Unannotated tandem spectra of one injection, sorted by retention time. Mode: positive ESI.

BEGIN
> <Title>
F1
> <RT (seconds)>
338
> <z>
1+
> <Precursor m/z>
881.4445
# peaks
187.0752[4]
215.0700[6]
233.0805[5]
249.1118[5]
259.0962[5]
277.1066[55]
278.1100[5]
441.2263[100]
442.2296[17]
END

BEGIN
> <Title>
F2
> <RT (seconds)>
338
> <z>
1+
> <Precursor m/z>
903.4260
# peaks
299.0883[97]
300.0917[8]
463.2081[100]
464.2114[16]
END

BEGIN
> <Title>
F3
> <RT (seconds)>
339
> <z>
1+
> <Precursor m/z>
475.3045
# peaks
81.0698[27]
83.0855[24]
93.0698[22]
95.0854[33]
107.0854[31]
109.1011[49]
121.1011[24]
125.0960[35]
127.1116[40]
133.1010[23]
145.1009[23]
147.1166[21]
155.1061[22]
159.1167[25]
173.0960[63]
187.1116[26]
197.1324[35]
393.2783[41]
421.2731[55]
439.2836[100]
457.2933[22]
475.3088[52]
END

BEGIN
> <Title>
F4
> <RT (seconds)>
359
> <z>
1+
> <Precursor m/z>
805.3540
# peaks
60.0446[4]
163.0725[4]
177.0880[51]
207.0985[54]
221.0408[5]
253.1405[10]
261.1069[16]
283.1507[25]
301.1617[5]
318.2994[10]
337.1588[100]
338.1621[9]
369.1849[25]
459.1590[30]
607.3019[35]
608.3079[5]
805.3442[8]
END

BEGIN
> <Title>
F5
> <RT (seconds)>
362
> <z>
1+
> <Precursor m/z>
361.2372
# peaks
69.0699[28]
81.0698[41]
95.0490[83]
95.0854[34]
107.0854[34]
109.1011[82]
119.0855[42]
123.0439[100]
125.0596[28]
133.1010[28]
145.1011[46]
147.1169[48]
149.0597[29]
155.0701[56]
187.1476[37]
189.1636[81]
283.2055[30]
293.1895[28]
301.2158[32]
311.1997[47]
343.2259[86]
361.2413[50]
END

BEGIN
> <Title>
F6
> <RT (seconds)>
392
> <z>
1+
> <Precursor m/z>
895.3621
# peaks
296.0648[100]
297.0698[11]
459.1768[44]
460.1801[7]
END

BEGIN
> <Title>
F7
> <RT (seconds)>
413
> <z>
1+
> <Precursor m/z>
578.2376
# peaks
91.0541[9]
366.0963[100]
367.0996[11]
384.1070[41]
385.1102[5]
END

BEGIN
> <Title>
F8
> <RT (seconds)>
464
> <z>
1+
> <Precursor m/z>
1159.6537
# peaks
86.0962[18]
199.1801[7]
227.1749[8]
286.1066[9]
304.1171[70]
314.1014[11]
332.1120[51]
399.1902[23]
417.2008[33]
427.1852[15]
445.1957[100]
446.1988[11]
512.2744[8]
530.2852[11]
558.2792[47]
559.2828[6]
625.3572[8]
643.3677[15]
671.3630[36]
672.3663[6]
766.4359[7]
784.4460[14]
END

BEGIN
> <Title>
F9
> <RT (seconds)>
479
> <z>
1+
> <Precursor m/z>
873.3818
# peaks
69.0699[5]
83.0854[4]
107.0490[4]
109.1011[5]
117.0697[5]
135.0802[24]
136.0836[10]
187.1479[6]
202.0621[7]
231.0648[8]
243.2102[6]
244.2181[10]
274.0833[61]
275.0908[100]
276.0940[8]
285.0752[6]
313.0701[34]
341.0651[9]
355.0804[7]
356.0878[6]
557.2881[9]
599.2994[4]
END

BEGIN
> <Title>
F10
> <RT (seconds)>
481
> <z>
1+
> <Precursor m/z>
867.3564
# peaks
69.0699[5]
219.0285[6]
231.0649[11]
237.0390[13]
274.0833[21]
275.0910[100]
276.0943[9]
511.1227[6]
END

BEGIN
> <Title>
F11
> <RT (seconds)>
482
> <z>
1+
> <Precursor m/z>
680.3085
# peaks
252.0504[13]
270.0624[38]
288.0522[9]
336.0753[9]
364.0710[12]
391.0541[8]
412.1561[35]
421.1416[14]
438.1436[24]
440.1884[13]
442.2040[10]
447.1185[8]
448.1263[9]
453.1821[7]
465.1310[100]
466.1341[16]
483.2065[11]
485.2233[10]
609.2602[90]
610.2631[23]
637.2915[27]
680.3019[43]
END

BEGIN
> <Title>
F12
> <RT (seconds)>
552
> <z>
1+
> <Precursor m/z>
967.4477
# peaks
71.0869[12]
99.0822[16]
109.0303[17]
127.0410[9]
767.3433[9]
823.4056[9]
827.3644[27]
828.3675[7]
883.4265[100]
884.4292[25]
967.4458[16]
END

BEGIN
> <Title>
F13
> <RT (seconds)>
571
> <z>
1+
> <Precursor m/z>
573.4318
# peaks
177.0880[100]
178.0921[4]
207.0986[58]
253.1403[15]
270.2787[15]
277.2156[5]
283.1509[20]
329.1924[10]
465.3540[6]
END

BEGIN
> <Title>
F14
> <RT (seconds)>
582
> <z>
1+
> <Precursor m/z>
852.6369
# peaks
67.0543[5]
109.1010[6]
199.1326[97]
200.1358[6]
213.1481[4]
309.2781[7]
311.2937[100]
312.2972[12]
852.6375[6]
END

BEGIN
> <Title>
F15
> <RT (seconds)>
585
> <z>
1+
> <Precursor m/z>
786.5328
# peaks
86.0963[9]
124.9996[4]
184.0731[100]
185.0767[12]
241.0855[5]
269.0804[9]
287.0909[8]
315.0858[14]
333.0962[16]
343.1534[7]
351.1068[6]
371.1481[8]
379.1017[10]
389.1588[12]
435.1640[9]
445.2213[15]
463.2319[5]
519.2944[7]
565.2993[4]
END

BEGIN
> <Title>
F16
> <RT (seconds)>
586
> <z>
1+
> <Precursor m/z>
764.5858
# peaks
67.0542[5]
109.1010[6]
199.1326[94]
200.1360[6]
309.2779[4]
311.2938[100]
312.2972[14]
END

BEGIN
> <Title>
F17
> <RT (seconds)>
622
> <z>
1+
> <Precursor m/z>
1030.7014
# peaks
337.1061[52]
355.1174[44]
365.1005[49]
383.1111[79]
401.1220[53]
411.1056[30]
411.1805[37]
429.1167[61]
439.1735[66]
447.1277[49]
457.1841[53]
485.1795[51]
493.1347[35]
503.1921[44]
513.2481[52]
541.2428[60]
549.1951[33]
559.2515[69]
587.3212[47]
615.3141[93]
633.3217[46]
689.3866[100]
END

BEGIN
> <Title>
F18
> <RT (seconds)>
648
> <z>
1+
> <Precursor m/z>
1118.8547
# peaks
220.0942[19]
319.2235[5]
321.2391[11]
639.4930[18]
641.5081[11]
921.7488[100]
922.7521[27]
1118.8549[87]
END

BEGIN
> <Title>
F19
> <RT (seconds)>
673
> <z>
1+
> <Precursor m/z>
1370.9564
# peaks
383.1399[15]
439.2021[44]
440.2056[12]
495.2648[100]
496.2682[28]
497.2714[4]
551.3277[51]
552.3309[17]
607.3897[45]
608.3933[17]
663.4517[75]
664.4552[30]
665.4586[6]
708.5084[9]
END

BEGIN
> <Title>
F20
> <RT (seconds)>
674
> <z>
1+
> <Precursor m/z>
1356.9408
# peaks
383.1403[13]
439.2021[40]
495.2649[100]
496.2677[14]
551.3276[68]
552.3323[11]
607.3899[55]
608.3940[10]
663.4517[81]
664.4553[16]
END

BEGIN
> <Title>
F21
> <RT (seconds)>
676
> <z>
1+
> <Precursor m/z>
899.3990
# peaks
95.0856[8]
119.0851[9]
139.9265[6]
166.1017[6]
181.0997[7]
205.8420[5]
301.1012[6]
441.2678[13]
616.5043[6]
746.7687[6]
778.5759[7]
782.6743[9]
899.3998[100]
END

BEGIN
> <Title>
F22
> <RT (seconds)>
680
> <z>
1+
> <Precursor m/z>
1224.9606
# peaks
282.2786[16]
300.2896[6]
306.2784[100]
307.2825[12]
324.2891[40]
383.1398[14]
439.2020[34]
495.2648[63]
496.2687[9]
551.3281[32]
552.3317[4]
607.3891[31]
608.3902[6]
663.4504[23]
664.4573[5]
END

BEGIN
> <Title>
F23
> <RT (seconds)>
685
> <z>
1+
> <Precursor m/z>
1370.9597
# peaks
383.1396[13]
439.2021[43]
440.2056[7]
495.2648[95]
496.2686[22]
551.3278[56]
552.3309[13]
607.3896[53]
608.3928[14]
663.4518[100]
664.4551[28]
708.5086[17]
END

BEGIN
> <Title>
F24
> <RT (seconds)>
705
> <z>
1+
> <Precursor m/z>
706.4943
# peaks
57.0702[8]
383.1409[20]
439.2025[48]
440.2061[10]
495.2651[100]
496.2693[25]
551.3278[48]
552.3312[12]
607.3895[52]
608.3953[15]
663.4521[46]
664.4537[10]
END

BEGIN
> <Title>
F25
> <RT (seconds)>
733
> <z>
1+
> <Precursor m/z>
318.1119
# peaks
244.8596[12]
254.0694[12]
254.8438[12]
271.8585[7]
272.0803[100]
272.8545[36]
273.0857[7]
277.0861[6]
277.8596[8]
290.0909[30]
294.8761[5]
295.0962[38]
295.8696[14]
313.1076[6]
318.1126[7]
END

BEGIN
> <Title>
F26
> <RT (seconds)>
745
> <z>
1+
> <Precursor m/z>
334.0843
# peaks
158.9737[8]
176.9843[4]
225.0204[9]
243.0311[6]
252.0303[7]
253.0147[4]
270.0419[59]
288.0525[61]
293.0578[100]
294.0388[23]
311.0684[26]
312.0473[4]
334.0843[28]
END

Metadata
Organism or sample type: Alternaria
Mass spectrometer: Q Exactive
Preparation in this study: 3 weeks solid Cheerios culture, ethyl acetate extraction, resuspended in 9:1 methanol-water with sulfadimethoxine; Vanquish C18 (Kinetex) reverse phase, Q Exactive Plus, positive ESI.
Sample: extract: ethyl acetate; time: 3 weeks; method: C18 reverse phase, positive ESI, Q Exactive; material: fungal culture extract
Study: Chemical and Genetic Fungal Diversity
Keywords: LCMS, ALTERNARIA
Repository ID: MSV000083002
